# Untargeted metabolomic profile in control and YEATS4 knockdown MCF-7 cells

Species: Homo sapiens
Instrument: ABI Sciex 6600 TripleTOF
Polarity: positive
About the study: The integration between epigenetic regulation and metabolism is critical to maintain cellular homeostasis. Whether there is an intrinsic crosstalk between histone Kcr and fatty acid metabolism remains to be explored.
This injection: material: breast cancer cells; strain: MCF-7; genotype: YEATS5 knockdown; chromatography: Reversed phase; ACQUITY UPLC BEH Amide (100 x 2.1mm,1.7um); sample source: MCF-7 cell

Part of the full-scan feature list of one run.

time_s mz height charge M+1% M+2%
288 215.147 4.3e3 - - -
288 122.075 3.4e3 - - -
288 152.060 3.0e3 - - -
288 354.252 2.0e3 - - -
288 474.274 1.7e3 - - -
288 236.138 1.7e3 - - -
288 167.095 1.6e3 - - -
288 664.144 1.6e3 - - -
288 399.158 1.4e3 - - -
288 250.994 1.3e3 - - -
288 102.094 7.5e3 - - -
288 131.085 6.7e3 - - -
288 130.090 4.2e3 - - -
288 152.075 3.0e3 - - -
288 208.177 2.2e3 - - -
288 254.170 2.0e3 - - -
288 245.067 1.6e3 - - -
289 373.222 1.0e4 1 28 -
289 279.103 3.0e3 - - -
289 217.114 1.8e3 - - -
290 537.177 4.5e3 1 32 -
290 198.068 4.3e3 - - -
290 450.172 3.8e3 1 32 -
290 499.229 3.7e3 - - -
290 335.104 3.5e3 - - -
290 422.110 3.4e3 1 28 -
290 390.166 2.4e3 1 35 -
290 154.022 2.3e3 - - -
290 236.029 2.2e3 - - -
290 115.725 2.2e3 - - -
290 403.133 2.1e3 - - -
290 253.113 2.1e3 - - -
290 195.051 2.0e3 - - -
290 634.396 1.9e3 1 46 -
290 313.137 1.6e3 - - -
290 69.859 1.6e3 - - -
290 428.123 1.6e3 - - -
290 414.124 1.4e3 1 22 -
290 82.055 1.3e3 - - -
291 68.051 1.2e4 - - -
291 368.182 1.1e4 1 31 -
291 271.106 6.3e3 - - -
291 291.075 4.8e3 - - -
291 326.625 4.2e3 - - -
291 192.582 3.9e3 - - -
291 329.115 3.3e3 - - -
291 138.057 3.2e3 - - -
291 269.594 2.8e3 - - -
291 559.159 2.7e3 1 27 -
291 287.101 2.7e3 1 20 -
291 386.174 2.5e3 - - -
291 261.104 2.3e3 2 46 -
291 81.047 1.9e3 - - -
291 521.202 1.7e3 1 49 -
291 318.637 1.7e3 - - -
291 407.145 1.5e3 - - -
291 603.187 1.5e3 - - -
291 472.158 1.4e3 1 34 -
291 367.062 1.4e3 - - -
292 401.266 2.3e3 - - -
293 211.076 9.5e3 1 8 -
293 174.130 9.1e3 - - -
293 172.066 6.9e3 - - -
293 304.162 5.7e3 - - -
293 84.046 3.6e3 - - -
293 342.111 2.7e3 - - -
293 102.935 1.4e3 - - -
294 171.081 1.7e3 - - -
294 310.188 1.1e4 - - -
294 157.102 7.7e3 - - -
294 366.064 3.5e3 - - -
294 302.183 2.0e3 - - -
294 481.135 1.4e3 - - -
294 343.211 1.4e3 - - -
295 300.132 1.0e4 - - -
295 123.048 5.5e3 - - -
295 366.067 3.5e3 - - -
295 175.125 3.4e3 - - -
295 215.146 3.0e3 - - -
295 152.075 1.9e3 - - -
296 338.090 3.8e3 - - -
296 110.075 3.3e3 - - -
296 156.081 2.2e3 - - -
296 293.074 2.2e3 - - -
296 348.183 1.8e3 - - -
296 213.131 4.5e3 - - -
296 250.994 2.2e3 - - -
296 375.114 1.5e3 1 24 -
297 184.079 3.9e3 - - -
297 333.190 2.7e3 1 12 -
298 371.147 1.8e3 - - -
298 227.147 2.5e3 - - -
298 713.237 1.9e3 - - -
298 236.897 1.5e3 - - -
298 252.928 1.5e3 - - -
299 494.161 1.8e3 - - -
299 298.825 1.7e3 - - -
299 456.203 1.7e3 - - -
300 160.906 4.8e3 - - -
300 784.277 3.6e3 - - -
300 536.177 2.0e3 - - -
301 777.648 1.5e3 - - -
301 414.761 9.5e3 - - -
301 476.764 5.9e3 - - -
301 676.687 5.9e3 - - -
301 416.759 4.1e3 - - -
301 350.909 3.6e3 - - -
301 678.684 3.4e3 - - -
301 478.761 2.9e3 - - -
301 876.617 2.0e3 - - -
301 295.960 1.8e3 - - -
301 595.703 1.6e3 - - -
301 974.604 1.5e3 - - -
301 850.382 1.5e3 - - -
301 976.579 1.3e3 - - -
302 472.804 1.1e4 1 7 -
302 294.940 5.5e3 - - -
302 258.002 5.0e3 - - -
302 674.709 4.8e3 - - -
302 286.115 4.2e3 - - -
302 430.811 3.9e3 - - -
302 808.666 3.4e3 1 47 -
302 714.657 2.6e3 - - -
302 912.597 2.1e3 - - -
302 238.921 1.8e3 - - -
302 1066.639 1.6e3 - - -
302 532.836 1.4e3 - - -
302 533.700 1.3e3 - - -
302 663.679 1.3e3 - - -
303 568.806 1.4e4 - - -
303 194.004 1.2e4 - - -
303 292.892 1.1e4 - - -
303 428.812 1.0e4 - - -
303 572.768 8.9e3 1 12 -
303 528.869 8.0e3 - - -
303 510.761 7.3e3 1 11 -
303 180.877 6.3e3 - - -
303 668.769 6.2e3 1 15 -
303 672.732 6.1e3 1 18 -
303 670.752 5.9e3 - - -
303 526.795 5.6e3 - - -
303 608.743 5.6e3 - - -
303 179.988 5.4e3 - - -
303 666.787 5.3e3 - - -
303 512.741 4.9e3 - - -
303 770.714 4.8e3 - - -
303 768.735 4.4e3 - - -
303 612.711 4.2e3 - - -
303 225.978 4.0e3 - - -
303 291.985 3.8e3 - - -
303 387.952 3.8e3 - - -
303 389.966 3.7e3 - - -
303 626.851 3.7e3 - - -
303 584.838 3.5e3 - - -
303 289.970 3.5e3 - - -
303 766.746 3.5e3 - - -
303 806.690 3.3e3 - - -
303 864.360 3.2e3 1 38 -
303 706.727 3.2e3 - - -
303 630.818 2.4e3 - - -
303 966.677 2.2e3 - - -
303 336.903 2.0e3 - - -
303 613.701 2.0e3 - - -
303 218.951 2.0e3 - - -
303 764.771 1.8e3 - - -
303 208.020 1.8e3 - - -
303 964.693 1.8e3 - - -
303 632.789 1.7e3 - - -
303 872.657 1.7e3 - - -
303 1064.657 1.7e3 - - -
303 1068.623 1.7e3 - - -
303 196.002 1.7e3 - - -
303 868.694 1.6e3 - - -
303 1006.620 1.6e3 - - -
303 316.932 1.6e3 - - -
303 1008.595 1.5e3 - - -
303 804.707 1.5e3 - - -
303 643.713 1.5e3 - - -
303 743.671 1.5e3 - - -
303 742.681 1.5e3 - - -
303 750.635 1.5e3 - - -
303 1010.574 1.4e3 1 55 70
303 722.755 1.4e3 - - -
303 694.682 1.4e3 - - -
303 741.697 1.4e3 - - -
303 345.939 1.4e3 - - -
303 660.710 1.4e3 - - -
303 634.770 1.4e3 - - -
303 1104.596 1.3e3 - - -
303 1168.589 1.3e3 - - -
303 274.862 1.2e4 - - -
303 791.286 1.1e4 1 31 -
303 392.921 8.0e3 1 11 27
303 574.747 6.9e3 1 13 -
303 194.911 6.4e3 - - -
303 486.857 4.7e3 - - -
303 610.726 4.7e3 - - -
303 810.652 4.3e3 1 38 89
303 710.690 3.9e3 - - -
303 708.706 3.6e3 1 39 -
303 731.259 3.4e3 - - -
303 712.674 3.4e3 - - -
303 908.633 2.8e3 - - -
303 910.616 2.5e3 1 39 -
303 624.775 2.5e3 - - -
303 628.825 2.4e3 - - -
303 566.731 2.1e3 - - -
303 648.680 2.1e3 - - -
303 611.718 2.0e3 - - -
303 874.632 2.0e3 - - -
303 968.657 1.9e3 1 43 107
303 748.642 1.8e3 - - -
303 1070.608 1.7e3 - - -
303 642.721 1.7e3 - - -
303 1004.637 1.6e3 - - -
303 388.874 1.6e3 - - -
303 872.650 1.6e3 - - -
303 972.625 1.6e3 1 41 -
303 870.678 1.5e3 - - -
303 644.696 1.5e3 - - -
303 711.684 1.4e3 - - -
303 592.741 1.4e3 - - -
303 904.674 1.4e3 - - -
303 866.711 1.4e3 - - -
303 680.680 1.4e3 - - -
303 752.614 1.4e3 - - -
303 691.712 1.4e3 - - -
304 316.798 1.1e4 - - -
304 276.842 8.6e3 - - -
304 474.785 7.0e3 1 8 -
304 96.930 5.0e3 - - -
304 378.801 3.8e3 - - -
304 452.716 3.7e3 - - -
304 278.840 2.7e3 - - -
304 468.749 2.3e3 - - -
304 552.692 2.2e3 - - -
304 318.797 2.1e3 - - -
304 278.962 2.0e3 - - -
304 906.650 1.9e3 - - -
304 846.612 1.7e3 - - -
304 156.047 1.6e3 - - -
304 848.605 1.4e3 - - -
304 317.127 1.4e3 - - -
304 813.631 1.3e3 - - -
305 576.726 9.4e3 1 12 56
305 376.803 9.4e3 - - -
305 514.722 7.1e3 - - -
305 370.769 5.0e3 - - -
305 516.718 3.8e3 - - -
305 814.619 3.2e3 - - -
305 550.698 2.8e3 - - -
305 778.647 2.8e3 - - -
305 432.859 2.7e3 - - -
305 616.679 2.5e3 - - -
305 454.715 2.2e3 - - -
305 645.687 2.1e3 - - -
305 696.664 2.0e3 1 56 35
305 914.578 1.8e3 - - -
305 816.606 1.8e3 - - -
305 716.643 1.8e3 - - -
305 638.726 1.8e3 - - -
305 695.668 1.7e3 - - -
305 86.911 1.6e3 - - -
305 596.704 1.6e3 - - -
305 726.667 1.5e3 - - -
305 715.648 1.4e3 - - -
305 652.649 1.4e3 - - -
305 580.719 1.4e3 - - -
305 665.664 1.4e3 - - -
305 590.636 1.3e3 - - -
306 84.914 3.7e3 - - -
306 878.609 1.8e3 - - -
306 677.686 1.8e3 - - -
306 508.688 1.5e3 - - -
306 1059.384 3.1e3 1 44 -
308 218.147 7.7e3 1 13 -
308 204.131 5.4e3 - - -
308 192.108 1.4e3 - - -
309 713.270 6.2e3 2 63 -
309 168.082 6.0e3 - - -
309 798.325 5.4e3 2 82 -
309 228.107 2.8e3 - - -
309 95.063 2.6e3 - - -
309 779.348 2.1e3 2 73 -
309 732.249 1.5e3 2 89 -
309 694.288 1.5e3 2 66 -
310 555.095 2.3e3 - - -
311 166.091 2.2e3 - - -
311 267.119 1.8e3 - - -
311 296.077 1.8e3 - - -
311 554.293 1.7e3 1 24 -
311 76.078 1.5e3 - - -
311 217.126 9.1e3 - - -
311 577.684 3.5e3 2 54 -
311 258.119 2.8e3 - - -
311 248.158 2.5e3 - - -
311 1116.410 2.3e3 1 48 29
311 770.261 1.5e3 1 34 -
313 165.060 4.3e3 - - -
313 531.300 2.6e3 1 29 -
313 569.258 2.2e3 1 26 -
313 607.216 1.9e3 1 30 18
314 144.107 6.7e3 1 6 -
314 841.303 3.1e3 1 39 25
314 449.237 2.2e3 1 26 -
314 208.177 1.9e3 - - -
314 320.178 1.5e3 - - -
315 148.047 5.4e3 - - -
315 150.063 3.6e3 - - -
315 288.215 1.9e3 - - -
316 72.083 1.4e4 1 6 -
316 182.087 5.1e3 1 12 -
316 117.077 2.7e3 - - -
316 152.075 2.5e3 - - -
316 207.105 1.7e3 - - -
317 241.164 6.2e3 - - -
317 71.954 2.5e3 - - -
317 455.220 2.4e3 - - -
317 577.686 1.5e3 1 40 -
318 729.810 1.1e4 2 70 -
318 748.789 1.0e4 2 76 -
318 102.094 4.8e3 - - -
318 140.006 4.2e3 - - -
318 456.337 3.8e3 1 29 -
318 691.853 2.6e3 - - -
318 740.801 2.2e3 2 81 -
318 710.830 1.8e3 2 75 -
318 130.090 1.8e3 - - -
318 86.099 1.5e3 - - -
318 169.139 1.5e3 - - -
318 84.083 1.5e3 - - -
318 767.764 1.3e3 2 74 -
319 149.028 5.9e3 - - -
319 305.136 3.6e3 1 22 -
319 205.093 3.4e3 - - -
319 217.115 2.1e3 - - -
319 129.070 1.7e3 - - -
319 721.819 1.7e3 2 73 -
320 807.859 1.0e4 2 78 -
320 136.066 8.4e3 1 8 -
320 741.780 7.0e3 2 62 -
320 826.836 6.8e3 2 81 -
320 250.997 5.1e3 - - -
320 389.219 3.8e3 - - -
320 133.035 2.7e3 - - -
320 818.850 2.3e3 2 79 -
320 128.074 1.9e3 - - -
320 295.140 1.7e3 - - -
320 353.950 1.6e3 - - -
320 769.899 1.5e3 2 85 -
320 400.235 1.5e3 - - -
320 722.801 1.2e4 2 68 -
320 606.198 5.9e3 2 54 -
320 289.061 5.5e3 1 14 6
320 123.059 4.7e3 - - -
320 714.814 2.9e3 2 69 -
320 733.793 2.7e3 2 68 -
320 799.870 2.4e3 2 77 -
320 327.019 1.7e3 1 17 -
320 788.877 1.5e3 2 78 -
320 378.147 1.4e3 - - -
320 684.844 1.4e3 2 70 -
321 1135.479 9.2e3 1 53 24
321 245.159 5.7e3 1 13 -
321 259.150 5.1e3 - - -
321 579.230 4.2e3 2 62 -
321 1028.418 3.8e3 - - -
321 598.210 3.3e3 2 52 -
321 438.193 2.8e3 1 23 -
321 160.102 2.4e3 - - -
321 936.498 2.3e3 1 49 -
321 703.822 2.1e3 2 69 -
321 1066.377 2.1e3 - - -
321 558.094 1.8e3 - - -
321 485.193 1.7e3 - - -
321 494.292 1.6e3 - - -
321 990.461 1.5e3 1 55 -
321 1173.436 1.4e3 1 56 40
322 502.127 7.6e3 1 22 11
322 184.079 7.6e3 1 6 -
322 92.019 4.1e3 - - -
322 1097.517 3.7e3 1 52 20
322 375.113 2.7e3 1 19 -
322 568.238 2.7e3 2 64 -
322 234.142 2.2e3 - - -
322 399.162 2.2e3 - - -
322 161.098 2.0e3 - - -
322 446.154 1.9e3 - - -
322 144.070 1.9e3 - - -
322 198.095 1.8e3 - - -
322 369.228 1.7e3 1 17 -
322 386.127 1.7e3 - - -
322 222.037 1.3e3 - - -
322 1119.500 1.3e3 - - -
323 68.051 9.8e3 1 5 -
323 175.125 9.0e3 - - -
323 833.356 8.5e3 - - -
323 156.082 5.4e3 - - -
323 443.232 4.1e3 - - -
323 481.190 2.6e3 - - -
